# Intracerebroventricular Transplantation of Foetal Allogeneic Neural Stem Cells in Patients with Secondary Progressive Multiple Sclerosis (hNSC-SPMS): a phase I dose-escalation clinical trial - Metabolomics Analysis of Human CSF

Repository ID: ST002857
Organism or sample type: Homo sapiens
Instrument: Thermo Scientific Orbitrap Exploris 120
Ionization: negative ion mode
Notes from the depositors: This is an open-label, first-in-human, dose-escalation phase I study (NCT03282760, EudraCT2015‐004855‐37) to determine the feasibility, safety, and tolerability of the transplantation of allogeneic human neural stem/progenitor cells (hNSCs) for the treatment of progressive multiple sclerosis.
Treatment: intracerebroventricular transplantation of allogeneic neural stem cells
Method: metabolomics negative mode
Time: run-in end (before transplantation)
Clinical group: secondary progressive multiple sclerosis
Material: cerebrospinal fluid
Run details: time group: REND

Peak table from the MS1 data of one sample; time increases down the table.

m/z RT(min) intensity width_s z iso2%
349.0550 3.09 8.3e4 3 - -
703.1176 3.09 7.1e4 2 - -
171.1391 3.09 7.0e4 5 - -
376.2974 3.09 7.6e5 11 - -
523.0621 3.09 2.5e5 1 - -
392.3094 3.09 2.1e5 6 - -
473.3850 3.09 2.0e5 5 - -
593.3732 3.09 1.9e5 5 1 -
524.0621 3.09 1.4e5 1 - -
449.2945 3.09 1.2e5 11 - -
425.1855 3.09 1.1e5 3 - -
520.3933 3.09 1.1e5 5 - -
525.1119 3.09 9.9e4 11 - -
403.3248 3.09 9.3e4 2 - -
329.2884 3.09 9.1e4 4 - -
366.2214 3.09 7.9e4 2 - -
629.0987 3.09 7.7e4 4 - -
844.5631 3.09 7.5e4 7 - -
316.0748 3.09 7.4e4 5 - -
846.6182 3.09 7.1e4 7 - -
424.0737 3.09 6.9e4 4 - -
868.1873 3.09 6.4e4 6 - -
445.1392 3.09 4.8e5 2 1 22
127.0013 3.09 1.9e5 12 - -
93.0207 3.09 1.4e5 14 - -
745.1178 3.09 1.4e5 2 - -
746.1183 3.09 1.1e5 1 - -
465.3073 3.09 1.0e5 5 - -
284.2676 3.09 9.6e4 5 - -
103.0401 3.09 9.5e4 14 - -
611.3836 3.09 7.8e4 4 - -
241.0723 3.09 7.0e4 5 - -
747.1166 3.10 8.9e4 2 - -
392.3171 3.10 7.1e4 4 - -
857.0932 3.10 1.3e6 2 1 88
821.1167 3.10 6.6e5 2 1 58
242.1762 3.10 6.0e5 2 1 -
884.1121 3.10 2.2e5 2 1 65
157.1234 3.10 2.1e5 2 - -
781.0943 3.10 1.2e5 1 1 71
421.0948 3.10 9.2e4 2 - -
242.0561 3.10 9.1e4 5 - -
939.0528 3.10 7.9e4 1 - -
371.0659 3.11 3.3e5 2 1 -
391.2621 3.11 7.2e4 2 - -
431.1233 3.11 7.1e4 1 - -
224.0280 3.11 7.2e5 4 1 -
385.1181 3.11 4.5e5 3 1 -
535.4130 3.11 8.1e4 5 - -
190.8847 3.11 6.5e4 6 - -
142.0203 3.11 6.5e4 7 - -
379.2621 3.12 1.4e6 1 1 39
445.0848 3.12 1.3e6 1 1 20
299.0265 3.12 8.3e5 2 - -
314.0775 3.12 6.7e5 12 - -
221.1215 3.12 6.5e5 12 - -
91.0221 3.12 5.9e5 12 - -
375.0421 3.12 3.5e5 2 - -
374.0440 3.12 3.5e5 2 - -
167.0377 3.12 2.8e5 12 - -
491.3589 3.12 2.0e5 2 1 -
241.0389 3.12 2.0e5 2 - -
481.0613 3.12 1.5e5 1 - -
300.0257 3.12 1.3e5 2 - -
301.0233 3.12 1.1e5 2 - -
505.1060 3.12 1.0e5 2 - -
463.0960 3.12 9.1e4 1 - -
134.0472 3.12 7.5e4 8 - -
611.1502 3.12 7.5e4 2 - -
551.1300 3.12 7.6e5 1 1 20
614.1254 3.12 5.9e5 1 1 32
521.1008 3.12 3.3e5 1 1 -
389.0402 3.12 2.7e5 1 - -
467.3146 3.12 1.4e5 2 - -
449.0608 3.12 7.3e4 1 - -
874.1431 3.12 7.1e4 4 - -
317.0008 3.12 6.5e4 1 - -
519.1035 3.13 2.0e5 2 1 -
485.2711 3.13 8.6e4 11 - -
163.0400 3.13 8.0e4 8 - -
767.0432 3.13 7.6e4 1 - -
801.0678 3.13 6.8e4 2 - -
447.0641 3.13 1.6e5 5 - -
871.1425 3.13 1.4e5 2 1 73
505.0516 3.13 1.3e5 6 1 -
340.2033 3.13 1.2e5 9 - -
599.5258 3.13 9.6e4 2 - -
799.0692 3.13 8.3e4 2 - -
800.0694 3.13 7.3e4 1 - -
595.1019 3.14 9.1e5 2 1 35
99.9257 3.14 3.2e5 16 - -
536.3809 3.14 1.8e5 11 1 -
88.0040 3.14 1.5e5 17 - -
441.2629 3.14 9.3e4 6 - -
393.2961 3.14 7.6e4 9 - -
569.3288 3.14 6.4e4 5 - -
631.0785 3.14 9.8e5 2 1 57
417.3406 3.14 7.0e5 3 1 -
126.9050 3.14 6.1e5 2 - -
275.0544 3.14 3.9e5 9 - -
149.0096 3.14 3.4e5 11 - -
495.3179 3.14 3.1e5 2 1 -
658.0973 3.14 2.8e5 2 1 31
136.8632 3.14 2.3e5 4 - -
561.4379 3.14 2.2e5 2 - -
277.0513 3.14 2.0e5 4 - -
161.9136 3.14 1.9e5 4 - -
326.1877 3.14 1.6e5 12 - -
313.1915 3.14 1.6e5 2 - -
82.9541 3.14 1.5e5 12 - -
291.2096 3.14 1.4e5 1 - -
721.1284 3.14 1.3e5 2 1 82
589.3363 3.14 9.6e4 3 - -
279.1636 3.14 8.0e4 10 - -
167.8367 3.14 7.7e4 7 - -
511.4733 3.14 8.5e5 1 1 -
729.6256 3.14 5.3e5 2 1 14
341.1740 3.14 5.3e5 9 - -
337.2361 3.14 4.5e5 2 1 -
301.2385 3.14 2.6e5 1 - -
343.1710 3.14 2.5e5 9 - -
533.4552 3.14 2.1e5 2 1 -
311.2957 3.14 1.9e5 4 1 -
419.1515 3.14 1.8e5 3 - -
180.0336 3.14 1.4e5 12 - -
323.2204 3.14 1.2e5 2 - -
613.5597 3.14 9.4e4 2 - -
645.1303 3.14 8.5e4 10 - -
173.0456 3.14 7.1e4 3 - -
169.8337 3.14 7.0e4 6 - -
717.3563 3.15 1.4e5 2 1 -
293.1793 3.15 1.1e5 12 - -
92.9280 3.15 1.0e5 10 - -
783.0738 3.15 8.7e4 3 1 94
174.8872 3.15 6.5e4 6 - -
78.9189 3.15 4.5e5 3 - -
927.3400 3.15 3.3e5 1 1 59
881.0830 3.15 1.5e5 2 1 42
792.3763 3.15 1.1e5 2 1 -
917.0594 3.15 9.2e4 2 1 89
403.3247 3.15 8.0e4 5 - -
734.0957 3.16 1.1e6 1 1 41
731.1209 3.16 1.1e6 1 1 47
789.0354 3.16 5.0e5 2 1 59
717.1051 3.16 4.0e5 2 1 51
581.1404 3.16 3.7e5 3 - -
792.0331 3.16 1.8e5 1 1 -
583.1373 3.16 9.8e4 5 - -
283.2643 3.16 3.4e5 13 - -
157.1234 3.16 2.5e5 2 - -
93.0206 3.16 1.4e5 2 - -
366.2223 3.16 1.2e5 5 - -
277.1843 3.16 9.8e4 14 - -
594.3758 3.16 7.2e4 2 - -
291.2000 3.16 7.2e4 10 - -
956.1218 3.16 6.6e4 2 - -
242.1761 3.17 6.3e5 2 1 -
953.1224 3.17 1.3e5 3 1 -
377.2988 3.17 7.3e4 4 - -
161.0218 3.17 6.6e4 6 - -
241.0726 3.17 6.4e4 5 - -
179.0350 3.17 6.4e4 10 - -
298.1564 3.17 9.2e4 11 - -
806.1039 3.17 7.8e4 5 - -
929.1327 3.18 6.9e5 3 1 104
582.1410 3.18 2.1e5 3 - -
956.1511 3.18 1.6e5 3 - -
535.4026 3.18 9.0e4 6 - -
831.5950 3.18 6.7e4 1 - -
595.1561 3.18 1.1e6 3 1 28
893.1561 3.18 8.9e5 3 1 62
445.0848 3.18 8.9e5 4 1 22
598.1308 3.18 3.5e5 4 1 31
955.1213 3.18 8.7e4 4 - -
141.0169 3.18 9.4e5 7 - -
897.1527 3.18 1.7e5 2 1 -
365.1641 3.18 1.3e5 13 - -
227.2017 3.18 8.8e4 4 - -
517.1522 3.18 6.7e4 2 - -
241.0390 3.18 6.6e4 3 - -
365.2185 3.19 6.3e5 11 - -
745.1185 3.19 4.3e5 2 1 64
595.1017 3.19 4.2e5 2 1 -
781.0947 3.19 3.6e5 2 1 87
611.5441 3.19 3.4e5 2 1 -
129.0557 3.19 1.1e5 11 - -
957.1522 3.19 1.1e5 3 1 56
873.1428 3.19 9.5e4 6 - -
373.0628 3.19 8.7e4 4 - -
817.1579 3.19 7.0e4 5 - -
305.1974 3.19 5.0e5 5 - -
655.0683 3.19 1.5e5 2 1 54
377.2364 3.19 1.4e5 2 - -
201.9575 3.19 1.2e5 12 - -
363.2517 3.19 1.0e5 2 - -
808.1139 3.19 9.2e4 2 1 -
143.9915 3.19 8.3e4 5 - -
658.0973 3.19 7.8e4 3 - -
337.3114 3.19 6.8e4 2 - -
755.6407 3.19 6.5e4 1 - -
631.0784 3.21 8.2e5 2 1 62
655.1229 3.21 4.1e5 2 1 35
306.2011 3.21 7.5e4 10 - -
153.8686 3.21 6.4e4 6 - -
857.0931 3.21 3.5e5 2 1 110
641.1070 3.21 1.2e5 2 - -
685.1155 3.22 2.5e5 3 1 41
351.2028 3.22 1.6e5 6 - -
118.9695 3.22 8.3e4 4 - -
342.1776 3.22 6.8e4 9 - -
871.1443 3.22 1.1e5 6 1 -
128.0353 3.22 8.0e4 11 - -
874.1430 3.22 6.8e4 3 1 -
136.8917 3.23 9.4e5 4 - -
135.8948 3.23 3.0e5 4 - -
418.3435 3.23 8.4e4 2 - -
160.9433 3.23 8.3e4 3 - -
677.5494 3.23 2.1e5 2 1 50
421.1487 3.23 8.1e4 2 - -
400.3069 3.24 7.4e5 2 1 -
377.0038 3.24 7.1e5 2 1 25
126.9647 3.24 6.3e5 16 - -
509.0644 3.24 4.6e5 2 1 -
587.3394 3.24 3.7e5 2 1 44
613.5414 3.24 3.3e5 2 1 -
639.5570 3.24 3.2e5 1 1 -
567.0883 3.24 2.8e5 2 1 27
539.0934 3.24 2.1e5 1 - -
533.3521 3.24 1.9e5 4 1 -
701.1646 3.24 1.7e5 2 - -
443.2420 3.24 1.6e5 2 - -
653.4592 3.24 1.3e5 2 - -
701.5940 3.24 1.2e5 2 - -
617.4823 3.24 1.1e5 2 - -
429.2133 3.24 1.1e5 2 - -
597.0811 3.24 9.9e4 2 - -
876.5064 3.24 9.3e4 12 - -
614.3586 3.24 9.0e4 2 - -
599.0602 3.24 7.8e4 3 - -
163.0401 3.24 7.7e4 2 - -
172.9579 3.24 7.0e4 3 - -
729.0688 3.24 1.1e6 2 1 103
657.1384 3.24 5.4e5 2 1 39
304.9642 3.24 1.5e5 2 - -
585.0991 3.24 1.4e5 1 - -
569.3285 3.24 1.3e5 2 - -
746.1372 3.24 1.1e5 2 - -
137.8919 3.24 9.8e4 6 - -
133.9918 3.24 8.4e4 5 - -
727.0745 3.24 8.0e4 2 - -
477.2887 3.24 7.0e4 2 - -
535.0987 3.24 6.6e4 2 - -
143.0350 3.24 6.5e4 9 - -
143.0714 3.24 6.4e4 5 - -
789.0355 3.25 4.4e5 2 - -
790.0360 3.25 3.6e5 2 1 31
717.1050 3.25 2.8e5 2 1 -
731.1210 3.25 2.3e5 2 - -
611.3834 3.25 1.0e5 4 - -
733.1178 3.25 9.7e4 2 - -
603.0856 3.25 8.0e4 2 - -
240.0810 3.25 7.4e4 4 - -
705.0974 3.26 1.3e5 2 - -
366.2686 3.27 3.0e5 2 - -
743.1936 3.27 1.9e5 2 - -
343.1710 3.27 1.1e5 2 - -
248.5816 3.27 9.4e4 2 - -
125.9003 3.27 8.3e4 2 - -
884.1128 3.27 7.9e4 2 - -
857.0930 3.27 7.4e5 2 1 84
149.0094 3.27 4.5e5 1 - -
821.1169 3.27 2.3e5 2 - -
822.1176 3.27 1.9e5 2 1 -
92.0214 3.28 5.3e5 1 - -
656.1415 3.28 2.4e5 2 - -
654.1437 3.29 1.2e6 4 - -
639.1281 3.29 6.7e5 4 1 -
726.1415 3.29 3.9e5 3 - -
92.0252 3.29 4.7e5 2 - -
636.1278 3.29 1.1e5 1 - -
225.0620 3.30 1.4e6 2 - -
956.1515 3.30 7.2e5 2 1 63
226.0617 3.30 2.4e5 2 - -
243.0534 3.30 1.3e5 2 - -
875.1445 3.30 1.1e5 2 - -
150.0092 3.30 6.4e5 2 - -
93.0013 3.30 5.4e5 2 - -
801.1077 3.30 4.5e5 4 1 -
299.0987 3.30 4.2e5 2 - -
93.0189 3.31 1.3e6 1 - -
74.9908 3.31 1.3e6 2 - -
725.1424 3.31 1.2e6 3 - -
803.1061 3.31 1.1e6 4 1 -
669.1206 3.31 1.1e6 2 1 42
275.0544 3.31 8.1e5 2 - -
669.1749 3.31 7.5e5 2 1 40
126.9647 3.31 7.0e5 5 - -
299.0264 3.31 5.1e5 2 - -
652.1592 3.31 4.4e5 2 - -
641.1072 3.31 4.4e5 2 1 -
277.0513 3.31 3.8e5 2 - -
658.0974 3.31 3.4e5 4 - -
316.0574 3.31 3.0e5 1 - -
160.9375 3.31 2.5e5 5 - -
159.9425 3.31 2.4e5 3 - -
66.0097 3.31 1.5e5 2 - -
795.1472 3.31 1.0e6 2 1 89
134.8648 3.31 5.1e5 27 - -
447.0643 3.31 3.8e5 3 - -
959.1498 3.31 3.8e5 2 - -
822.1661 3.31 3.3e5 2 1 -
751.1635 3.31 2.8e5 2 - -
641.1251 3.31 2.8e5 3 - -
359.0839 3.31 2.5e5 3 - -
136.8632 3.31 2.4e5 10 - -
597.0821 3.31 2.2e5 3 - -
135.9710 3.31 2.0e5 20 - -
161.9136 3.31 1.9e5 4 - -
419.1514 3.31 1.9e5 4 - -
737.1425 3.31 1.8e5 2 - -
579.0703 3.32 4.6e5 2 1 -
269.2486 3.32 3.6e5 4 - -
735.1449 3.32 2.7e5 1 - -
82.9542 3.32 2.1e5 4 - -
525.0593 3.32 1.4e5 2 - -
449.0777 3.32 1.2e6 2 - -
159.9393 3.32 7.4e5 16 - -
301.0057 3.32 7.1e5 2 - -
463.0955 3.32 4.6e5 2 - -
685.1157 3.32 4.1e5 2 - -
667.1413 3.32 1.9e5 2 - -
201.9574 3.32 1.9e5 1 - -
326.1879 3.32 1.4e5 4 - -
374.0440 3.32 8.9e5 2 - -
375.0420 3.32 6.4e5 2 - -
519.1036 3.32 5.8e5 1 - -
491.0904 3.32 5.7e5 1 1 -
523.0622 3.32 3.9e5 2 - -
433.0662 3.32 2.7e5 2 - -
527.0881 3.32 2.4e5 1 - -
448.0641 3.32 1.9e5 2 - -
217.8539 3.32 1.5e5 6 - -
166.9938 3.33 2.6e5 1 - -
365.2647 3.34 1.2e6 2 1 -
595.1021 3.34 9.3e5 2 1 42
221.1215 3.34 3.2e5 2 - -
135.8948 3.34 3.0e5 5 - -
136.8632 3.34 2.2e5 2 - -
500.0901 3.34 2.2e5 3 - -
132.9002 3.34 1.5e5 1 - -
881.0846 3.34 9.6e4 1 - -
879.0851 3.34 9.5e4 1 - -
660.0960 3.34 7.6e4 2 - -
136.8917 3.34 9.6e5 2 - -
824.1448 3.34 3.1e5 1 1 60
391.3059 3.34 2.4e5 3 - -
441.2632 3.34 1.2e5 4 - -
167.8367 3.34 1.0e5 4 - -
587.3392 3.35 4.6e5 4 1 -
627.5573 3.35 3.0e5 1 1 -
312.1722 3.35 1.4e5 14 - -
569.3287 3.35 1.2e5 4 - -
679.5463 3.35 1.1e5 2 - -
279.1635 3.35 7.7e4 3 - -
830.5918 3.35 7.5e4 2 - -
533.4064 3.36 1.4e6 4 1 -
701.5944 3.36 2.4e5 3 1 -
593.3732 3.36 2.2e5 3 - -
611.3834 3.36 1.4e5 3 - -
598.1172 3.36 9.4e4 1 - -
445.2389 3.36 9.4e4 4 - -
677.4490 3.36 7.0e4 2 - -
455.2316 3.36 5.3e5 2 1 -
613.5414 3.36 5.1e5 2 1 -
533.3518 3.36 4.8e5 2 1 -
473.3852 3.36 4.1e5 2 1 -
641.5730 3.36 3.6e5 2 1 -
443.2420 3.36 2.8e5 3 - -
617.4820 3.36 2.3e5 2 1 -
678.5526 3.36 1.6e5 4 - -
731.0665 3.36 1.5e5 4 - -
429.2132 3.36 1.5e5 2 - -
281.2487 3.36 1.3e5 3 - -
253.2173 3.36 1.3e5 2 - -
420.2961 3.36 1.2e5 2 - -
785.6709 3.36 1.2e5 2 - -
729.5530 3.36 1.2e5 2 1 -
639.5567 3.36 1.1e5 2 - -
118.0159 3.36 1.1e5 7 - -
757.5648 3.36 1.1e5 1 - -
277.1843 3.36 9.8e4 3 - -
425.1851 3.36 9.8e4 6 - -
611.5257 3.36 9.3e4 2 - -
465.3068 3.36 8.5e4 3 - -
561.3645 3.36 8.4e4 2 - -
103.0401 3.36 7.7e4 4 - -
240.0773 3.36 7.6e4 3 - -
654.4618 3.36 7.3e4 3 - -
611.3294 3.36 7.1e4 3 - -
149.0609 3.36 6.8e4 3 - -
